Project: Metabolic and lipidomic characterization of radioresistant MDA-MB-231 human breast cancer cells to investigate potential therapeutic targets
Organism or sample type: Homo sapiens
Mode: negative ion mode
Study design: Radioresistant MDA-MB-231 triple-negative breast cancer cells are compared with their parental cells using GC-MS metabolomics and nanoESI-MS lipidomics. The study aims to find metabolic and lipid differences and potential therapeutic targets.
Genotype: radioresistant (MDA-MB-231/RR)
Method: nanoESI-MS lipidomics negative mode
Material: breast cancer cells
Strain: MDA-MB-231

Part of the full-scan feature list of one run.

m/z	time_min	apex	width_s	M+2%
1087.3	0.67	3.6e3	1	-
626.0	0.67	3.4e3	1	-
640.0	0.67	3.3e3	6	-
746.6	0.67	3.1e3	7	-
1087.6	0.67	2.7e3	7	-
764.5	0.67	2.7e3	7	-
511.1	0.67	4.9e3	7	-
719.6	0.67	4.8e3	4	-
810.8	0.67	3.6e3	1	-
722.6	0.67	3.4e3	5	-
862.7	0.67	3.1e3	3	-
1041.7	0.67	3.0e3	2	-
812.4	0.67	3.0e3	9	-
888.7	0.68	3.8e3	4	-
587.4	0.68	7.2e3	1	-
789.0	0.68	7.1e3	3	-
1065.5	0.68	4.2e3	4	-
1064.7	0.68	3.5e3	3	-
764.6	0.68	3.2e3	5	-
581.5	0.68	3.2e3	4	-
641.1	0.68	3.0e3	4	-
1070.3	0.68	2.9e3	5	-
778.4	0.68	2.7e3	2	-
818.4	0.68	5.7e3	9	-
613.3	0.68	4.2e3	1	-
605.3	0.68	3.2e3	5	-
569.0	0.68	3.0e3	1	-
1060.8	0.68	2.9e3	7	-
1081.6	0.68	3.0e3	1	-
782.8	0.68	3.0e3	1	-
844.5	0.68	2.7e3	7	-
590.1	0.68	5.1e3	9	-
607.4	0.68	4.8e3	1	-
1067.5	0.68	3.5e3	3	-
577.1	0.68	3.4e3	3	-
804.6	0.68	2.8e3	3	-
613.2	0.69	5.5e3	8	-
582.1	0.69	5.4e3	4	-
534.5	0.69	5.4e3	1	-
750.5	0.69	4.5e3	2	-
615.2	0.69	4.3e3	7	-
716.5	0.69	3.3e3	3	-
1088.0	0.69	3.1e3	2	-
863.4	0.69	3.0e3	1	-
1090.1	0.69	2.7e3	2	-
1089.6	0.69	2.6e3	11	-
809.3	0.69	5.5e3	8	-
775.6	0.69	4.1e3	6	-
831.6	0.69	3.8e3	10	-
533.1	0.69	3.4e3	5	-
605.9	0.69	3.1e3	3	-
507.1	0.69	3.0e3	8	-
623.1	0.69	2.8e3	3	-
553.2	0.69	2.6e3	5	-
1030.4	0.69	2.6e3	6	-
642.4	0.69	2.6e3	4	-
568.2	0.69	7.3e3	4	25
789.6	0.69	7.1e3	6	-
761.6	0.69	5.9e3	4	-
595.9	0.69	5.4e3	4	-
810.0	0.69	4.7e3	10	-
749.6	0.69	3.9e3	5	-
833.6	0.69	3.8e3	9	-
776.8	0.69	3.6e3	2	-
616.9	0.69	3.4e3	1	-
865.6	0.69	2.8e3	5	-
616.4	0.69	7.4e3	2	-
566.8	0.69	6.0e3	7	-
1069.7	0.69	3.8e3	15	-
540.0	0.69	3.6e3	3	-
593.0	0.69	3.3e3	7	-
1057.6	0.69	2.8e3	3	-
1069.3	0.69	2.7e3	4	-
578.0	0.70	6.2e3	4	-
580.2	0.70	5.3e3	12	-
835.5	0.70	5.1e3	1	-
549.2	0.70	4.0e3	7	-
913.7	0.70	2.6e3	6	-
511.2	0.70	5.5e3	6	-
588.5	0.70	4.8e3	5	-
719.7	0.70	3.9e3	4	-
1040.6	0.70	3.5e3	1	-
865.6	0.70	3.3e3	6	-
804.4	0.70	3.2e3	7	-
757.6	0.70	3.2e3	1	-
635.9	0.70	2.8e3	3	-
793.5	0.70	2.7e3	7	-
748.6	0.70	7.1e3	4	-
600.0	0.70	3.7e3	3	-
615.0	0.70	3.2e3	3	-
607.0	0.70	7.4e3	9	-
562.3	0.70	7.4e3	1	-
887.6	0.70	6.5e3	7	-
630.9	0.70	4.8e3	12	-
550.3	0.70	3.9e3	1	-
745.6	0.70	3.6e3	9	-
864.7	0.70	3.4e3	8	-
633.3	0.70	3.3e3	2	-
1014.5	0.70	2.9e3	3	-
811.6	0.70	2.9e3	3	-
